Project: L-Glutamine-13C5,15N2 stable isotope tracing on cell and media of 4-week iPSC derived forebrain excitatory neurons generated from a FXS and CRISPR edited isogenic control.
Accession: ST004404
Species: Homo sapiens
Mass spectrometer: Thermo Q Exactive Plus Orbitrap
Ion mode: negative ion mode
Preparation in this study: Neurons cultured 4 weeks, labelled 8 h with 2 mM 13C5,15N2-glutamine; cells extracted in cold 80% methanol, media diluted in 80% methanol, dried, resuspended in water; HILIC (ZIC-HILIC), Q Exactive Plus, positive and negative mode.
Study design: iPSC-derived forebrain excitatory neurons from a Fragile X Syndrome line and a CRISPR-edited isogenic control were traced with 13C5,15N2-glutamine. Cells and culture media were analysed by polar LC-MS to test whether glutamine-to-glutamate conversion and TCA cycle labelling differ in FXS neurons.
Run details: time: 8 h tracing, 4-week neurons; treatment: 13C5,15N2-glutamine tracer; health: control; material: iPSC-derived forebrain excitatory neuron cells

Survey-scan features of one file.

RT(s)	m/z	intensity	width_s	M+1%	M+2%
314	176.057	1.5e5	21	-	-
314	107.060	9.4e4	17	-	-
314	172.957	9.3e4	7	-	-
314	144.019	9.3e4	11	-	-
314	231.088	8.1e4	7	-	-
314	481.123	7.7e4	6	-	-
314	239.069	6.6e4	6	-	-
314	82.945	6.2e4	6	-	-
316	146.965	2.6e5	6	-	-
316	322.069	2.5e5	6	-	-
316	157.076	1.5e5	11	-	-
316	154.061	1.1e5	18	-	-
316	117.055	6.3e4	7	-	-
316	146.046	6.1e4	6	-	-
316	313.931	5.7e4	3	-	-
316	588.127	3.3e5	5	21	-
317	373.093	4.5e5	7	11	-
317	220.064	4.1e5	13	-	-
317	137.103	3.8e5	14	-	-
317	148.043	3.4e5	16	-	-
317	158.081	1.9e5	27	-	-
317	241.084	1.9e5	6	-	-
317	151.062	1.4e5	26	-	-
317	135.970	9.9e4	18	-	-
317	100.984	9.7e4	13	-	-
317	489.035	9.7e4	7	-	-
317	238.127	8.0e4	14	-	-
317	185.111	7.4e4	14	-	-
317	213.186	7.3e4	6	-	-
317	437.053	6.3e4	4	-	-
318	419.043	1.1e5	6	-	-
320	125.035	4.3e5	181	-	-
320	164.046	2.7e5	28	-	-
320	212.094	2.5e5	26	-	-
320	188.057	2.0e5	24	-	-
320	155.035	2.0e5	20	-	-
320	130.095	1.9e5	11	-	-
320	205.073	1.9e5	18	-	-
320	182.046	1.5e5	20	-	-
320	170.046	1.3e5	17	-	-
320	79.029	1.3e5	16	-	-
320	499.168	1.3e5	10	-	-
320	217.073	1.0e5	14	-	-
320	100.003	1.0e5	18	-	-
320	152.082	9.4e4	6	-	-
320	96.044	9.4e4	17	-	-
320	156.066	9.4e4	14	-	-
320	97.003	9.3e4	8	-	-
320	113.060	8.6e4	9	-	-
320	238.107	8.3e4	7	-	-
320	241.120	7.8e4	4	-	-
320	99.055	7.6e4	13	-	-
320	408.114	6.3e4	13	-	-
320	556.183	6.5e4	6	-	-
320	551.196	5.9e4	6	-	-
322	213.089	4.6e5	18	-	-
322	119.024	4.4e5	20	-	-
322	134.071	4.0e5	35	-	-
322	184.062	3.9e5	27	-	-
322	202.073	3.9e5	27	-	-
322	116.024	3.9e5	31	-	-
322	183.067	3.8e5	27	-	-
322	210.078	3.7e5	28	-	-
322	190.073	3.6e5	31	-	-
322	185.083	3.3e5	21	-	-
322	158.046	3.2e5	27	-	-
322	216.089	3.2e5	31	-	-
322	200.094	3.2e5	18	-	-
322	161.082	3.2e5	31	-	-
322	100.039	3.2e5	89	-	-
322	117.020	3.0e5	10	-	-
322	201.078	3.0e5	30	-	-
322	150.030	3.0e5	18	-	-
322	214.073	2.9e5	27	-	-
322	138.030	2.9e5	18	-	-
322	196.062	2.9e5	18	-	-
322	156.056	2.9e5	28	-	-
322	158.071	2.8e5	28	-	-
322	174.067	2.6e5	27	-	-
322	110.043	2.6e5	24	-	-
322	147.030	2.4e5	18	-	-
322	120.019	2.4e5	27	-	-
322	159.030	2.3e5	27	-	-
322	191.057	2.2e5	27	-	-
322	160.062	2.2e5	24	-	-
322	117.045	2.1e5	6	-	-
322	140.045	2.1e5	23	-	-
322	178.061	2.1e5	26	-	-
322	151.050	2.1e5	27	-	-
322	203.093	2.1e5	27	-	-
322	169.051	2.0e5	21	-	-
322	135.067	2.0e5	30	-	-
322	76.003	2.0e5	10	-	-
322	200.057	1.9e5	30	-	-
322	142.040	1.9e5	18	-	-
322	188.093	1.8e5	27	-	-
322	199.073	1.7e5	28	-	-
322	158.035	1.6e5	27	-	-
322	162.030	1.5e5	23	-	-
322	122.071	1.5e5	38	-	-
322	137.046	1.3e5	20	-	-
322	94.040	1.3e5	24	-	-
322	141.066	1.3e5	26	-	-
322	201.089	1.2e5	16	-	-
322	153.030	1.2e5	27	-	-
322	203.057	1.2e5	26	-	-
322	185.046	1.2e5	16	-	-
322	218.068	1.2e5	20	-	-
322	197.083	1.1e5	11	-	-
322	192.077	1.0e5	20	-	-
322	108.032	1.0e5	20	-	-
322	137.071	1.0e5	23	-	-
322	207.088	9.0e4	6	-	-
323	237.068	4.4e5	3	-	-
323	187.062	4.1e5	30	-	-
323	146.035	3.7e5	31	-	-
323	119.060	3.1e5	18	-	-
323	164.082	2.5e5	33	-	-
323	211.073	2.1e5	27	-	-
323	176.082	2.0e5	10	-	-
323	115.014	1.5e5	26	-	-
323	199.062	1.5e5	26	-	-
323	115.029	1.4e5	18	-	-
323	223.073	1.3e5	7	-	-
323	97.045	1.3e5	6	-	-
323	72.008	1.0e5	8	-	-
323	222.078	9.2e4	7	-	-
323	117.074	8.9e4	23	-	-
323	458.200	1.5e5	8	-	-
324	434.172	3.8e5	11	-	-
324	225.089	2.9e5	7	-	-
324	94.029	2.6e5	83	-	-
324	139.050	2.2e5	28	-	-
324	236.079	1.9e5	4	-	-
324	143.035	1.9e5	18	-	-
324	93.970	1.6e5	6	-	-
324	140.985	1.3e5	11	-	-
324	125.071	1.2e5	6	-	-
324	109.003	9.9e4	7	-	-
326	128.071	2.0e5	21	-	-
327	299.092	4.0e5	7	-	-
329	79.953	2.7e5	6	-	-
329	95.979	2.1e5	112	-	-
329	112.016	2.0e5	6	-	-
329	237.050	4.5e5	5	-	-
331	951.392	4.7e5	14	-	-
333	498.176	3.8e5	17	-	-
333	479.193	3.1e5	8	-	-
334	81.950	3.6e5	13	-	-
334	118.798	2.9e5	15	-	-
336	136.005	4.7e5	15	-	-
336	241.092	4.5e5	10	-	-
336	448.180	3.5e5	28	-	-
336	97.044	2.9e5	14	-	-
336	474.858	1.6e5	13	-	-
336	240.084	4.0e5	13	-	-
337	269.082	4.5e5	8	-	-
337	173.082	4.0e5	41	-	-
337	237.039	3.7e5	6	-	-
337	202.073	3.2e5	8	-	-
337	106.980	2.4e5	11	-	-
338	196.062	4.1e5	16	-	-
338	84.008	3.1e5	6	-	-
340	113.034	1.5e5	7	-	-
340	604.239	2.4e5	20	-	-
343	190.073	3.8e5	27	-	-
343	133.040	3.7e5	27	-	-
343	100.039	3.6e5	20	-	-
343	97.039	3.5e5	47	-	-
343	135.055	3.4e5	46	-	-
343	123.019	3.1e5	20	-	-
343	119.060	3.0e5	24	-	-
343	111.019	3.0e5	47	-	-
343	183.067	3.0e5	43	-	-
343	549.199	3.0e5	12	-	-
343	120.019	2.7e5	8	-	-
343	212.094	2.5e5	27	-	-
343	164.082	2.3e5	26	-	-
343	150.030	2.2e5	42	-	-
343	260.114	1.9e5	11	-	-
343	228.089	1.9e5	3	-	-
343	169.051	1.8e5	26	-	-
343	135.030	1.8e5	29	-	-
343	242.104	1.3e5	10	-	-
343	125.071	1.2e5	10	-	-
343	366.139	1.2e5	12	-	-
343	275.048	8.9e4	7	-	-
343	388.143	7.2e4	9	-	-
344	130.093	2.6e5	8	-	-
344	597.215	7.2e4	6	-	-
344	503.149	6.6e4	7	-	-
345	88.039	3.3e5	50	-	-
345	154.057	1.5e5	8	-	-
345	127.075	6.6e4	6	-	-
346	564.247	2.1e5	8	-	-
346	229.084	1.1e5	11	-	-
346	286.111	7.1e4	9	-	-
347	119.024	3.7e5	27	-	-
347	213.089	3.7e5	27	-	-
347	125.035	3.5e5	42	-	-
347	216.089	2.8e5	43	-	-
347	184.062	2.7e5	39	-	-
347	161.082	2.6e5	39	-	-
347	201.078	2.6e5	33	-	-
347	158.046	2.5e5	24	-	-
347	218.103	2.5e5	13	-	-
347	138.030	2.5e5	27	-	-
347	156.056	2.4e5	27	-	-
347	225.089	2.4e5	7	-	-
347	185.083	2.3e5	42	-	-
347	230.104	2.3e5	9	-	-
347	152.046	2.2e5	42	-	-
347	178.061	2.2e5	21	-	-
347	191.093	2.1e5	37	-	-
347	117.019	2.0e5	4	-	-
347	166.061	2.0e5	50	-	-
347	89.013	2.0e5	23	-	-
347	174.078	1.8e5	33	-	-
347	159.030	1.8e5	16	-	-
347	255.100	1.7e5	4	-	-
347	151.050	1.6e5	46	-	-
347	200.057	1.6e5	23	-	-
347	176.082	1.5e5	45	-	-
347	142.040	1.5e5	33	-	-
347	197.083	1.5e5	4	-	-
347	226.073	1.4e5	6	-	-
347	243.100	1.4e5	4	-	-
347	182.046	1.4e5	23	-	-
347	199.062	1.4e5	33	-	-
347	135.019	1.3e5	21	-	-
347	185.046	1.3e5	23	-	-
347	79.029	1.2e5	10	-	-
347	224.094	1.0e5	7	-	-
347	232.084	1.0e5	4	-	-
347	223.073	1.0e5	11	-	-
347	180.077	9.9e4	32	-	-
347	214.109	8.9e4	21	-	-
347	149.040	8.5e4	6	-	-
347	190.062	8.3e4	32	-	-
347	149.054	8.2e4	34	-	-
347	100.003	8.1e4	6	-	-
347	244.083	7.3e4	7	-	-
347	152.082	7.1e4	7	-	-
347	222.078	5.9e4	10	-	-
347	249.089	5.9e4	10	-	-
347	524.210	1.9e5	11	-	-
347	557.257	9.8e4	10	-	-
348	414.101	3.6e5	10	13	9
348	429.176	3.1e5	9	-	-
348	87.039	2.5e5	11	-	-
348	266.053	2.3e5	8	-	-
348	267.046	1.3e5	8	-	-
348	437.162	1.3e5	7	-	-
348	158.035	1.1e5	30	-	-
348	126.055	1.0e5	93	-	-
348	170.082	9.6e4	11	-	-
348	172.070	9.3e4	29	-	-
348	251.105	8.5e4	11	-	-
348	229.098	7.9e4	6	-	-
348	126.019	7.7e4	10	-	-
348	219.088	7.4e4	27	-	-
348	266.116	5.6e4	6	-	-
350	239.140	1.3e5	81	-	-
350	525.131	1.1e5	8	-	-
350	116.034	1.1e5	42	-	-
350	520.198	7.6e4	9	-	-
350	257.115	7.4e4	11	-	-
350	353.012	7.0e4	7	-	-
350	194.082	6.3e4	6	-	-
350	513.147	1.6e5	14	18	-
351	499.167	1.5e5	16	-	-
351	115.029	1.5e5	23	-	-
351	144.045	1.0e5	29	-	-
351	158.054	9.2e4	19	-	-
351	147.055	8.9e4	27	-	-
351	252.100	7.8e4	11	-	-
351	234.100	6.0e4	7	-	-
351	139.006	5.7e4	9	-	-
353	146.045	2.6e5	20	-	-
353	341.120	1.8e5	14	-	-
353	213.078	1.0e5	40	-	-
353	757.254	8.8e4	10	-	-
353	117.055	6.4e4	29	-	-
353	419.043	9.1e4	10	-	-
353	225.064	8.3e4	17	-	-
353	463.164	7.7e4	11	-	-
354	108.019	4.5e5	43	-	-
354	137.035	4.4e5	29	-	-
354	116.024	3.3e5	39	-	-
354	146.035	3.1e5	42	-	-
354	108.055	3.0e5	42	-	-
354	94.003	2.1e5	4	-	-
354	113.034	2.1e5	55	-	-
354	119.034	2.0e5	16	-	-
354	188.057	2.0e5	23	-	-
354	203.093	1.8e5	19	-	-
354	124.990	1.8e5	11	-	-
354	117.019	1.8e5	10	-	-
354	135.067	1.7e5	40	-	-
354	127.050	1.6e5	56	-	-
354	93.045	1.6e5	16	-	-
354	132.019	1.5e5	30	-	-
354	211.073	1.4e5	26	-	-
354	199.073	1.4e5	34	-	-
354	98.035	1.2e5	42	-	-
354	148.062	1.2e5	26	-	-
354	117.045	1.2e5	23	-	-
354	118.004	1.0e5	19	-	-
354	149.035	9.8e4	23	-	-
354	612.146	9.4e4	13	23	-
354	108.044	9.3e4	88	-	-
354	94.040	9.1e4	10	-	-
354	106.048	8.8e4	7	-	-
354	84.044	7.9e4	43	-	-
354	207.088	7.0e4	23	-	-
354	110.071	7.0e4	14	-	-
354	99.055	6.5e4	6	-	-
354	163.050	6.0e4	6	-	-
354	149.082	5.8e4	16	-	-
354	538.206	9.6e4	14	28	-
355	158.081	3.7e5	30	-	-
355	193.035	2.0e5	17	-	-
355	375.135	6.3e4	7	-	-
357	268.069	8.5e4	13	-	-
357	234.135	7.3e4	11	-	-
357	519.155	6.3e4	17	-	-
357	135.050	5.8e4	7	-	-
358	214.073	2.8e5	23	-	-
358	164.046	2.2e5	44	-	-
358	239.105	1.1e5	19	-	-
358	178.073	5.9e4	14	-	-
360	489.035	1.9e5	15	24	22
360	249.055	7.3e4	13	-	-
360	264.993	6.3e4	9	-	-
361	299.066	1.7e5	24	-	-
361	360.971	1.5e5	10	9	-
361	260.077	9.1e4	23	-	-
361	77.968	7.3e4	57	-	-
361	164.115	6.0e4	12	-	-
363	299.079	4.6e5	19	15	-
363	71.012	2.5e5	16	-	-
363	182.056	1.7e5	19	-	-
363	79.956	1.0e5	16	-	-
363	189.041	8.0e4	13	-	-
363	155.045	7.0e4	47	-	-
363	220.084	6.8e4	9	-	-
364	147.030	1.7e5	33	-	-
364	140.045	1.3e5	36	-	-
364	115.014	1.2e5	14	-	-
364	137.046	1.0e5	36	-	-
364	104.024	9.9e4	6	-	-
364	130.093	6.8e4	12	-	-
364	126.019	6.7e4	10	-	-
364	84.027	6.2e4	23	-	-
364	141.030	5.9e4	20	-	-
367	167.057	7.8e4	53	-	-
368	146.024	1.4e5	137	-	-
368	322.069	8.7e4	26	-	-
368	130.091	8.4e4	14	-	-
368	243.062	7.9e4	12	-	-
368	127.075	7.7e4	63	-	-
368	205.092	6.2e4	22	-	-
370	162.959	1.5e5	32	-	-
370	389.125	1.1e5	10	9	-
370	130.081	9.2e4	16	-	-
370	365.038	8.9e4	19	-	-
370	198.954	6.6e4	57	-	-
371	74.992	6.9e4	13	-	-
372	228.932	6.6e4	17	-	-
373	110.043	1.6e5	37	-	-
373	217.072	1.5e5	20	-	-
373	151.062	1.3e5	16	-	-
373	203.057	1.2e5	32	-	-
373	162.030	1.1e5	43	-	-
373	218.068	9.6e4	45	-	-
373	170.046	9.4e4	19	-	-
373	153.030	8.8e4	35	-	-
373	100.003	8.5e4	32	-	-
373	123.066	7.0e4	6	-	-
373	269.116	6.7e4	6	-	-
373	144.019	6.3e4	9	-	-
373	146.081	5.9e4	17	-	-
374	129.018	2.7e5	14	-	-
374	126.904	6.0e4	46	-	-
376	239.071	3.1e5	21	-	-
376	191.019	2.2e5	14	-	-
376	79.956	1.2e5	6	-	-
376	100.984	1.2e5	89	-	-
376	130.082	7.8e4	13	-	-
376	254.105	3.6e5	13	-	-
377	135.030	1.3e5	9	-	-
377	194.083	9.7e4	13	-	-
377	104.024	9.4e4	9	-	-
377	172.051	8.4e4	14	-	-
377	219.077	6.5e4	20	-	-
377	162.055	6.3e4	22	-	-
379	154.086	1.2e5	98	-	-
379	171.040	9.8e4	14	-	-
380	122.967	8.2e4	30	-	-
380	80.010	7.0e4	43	-	-
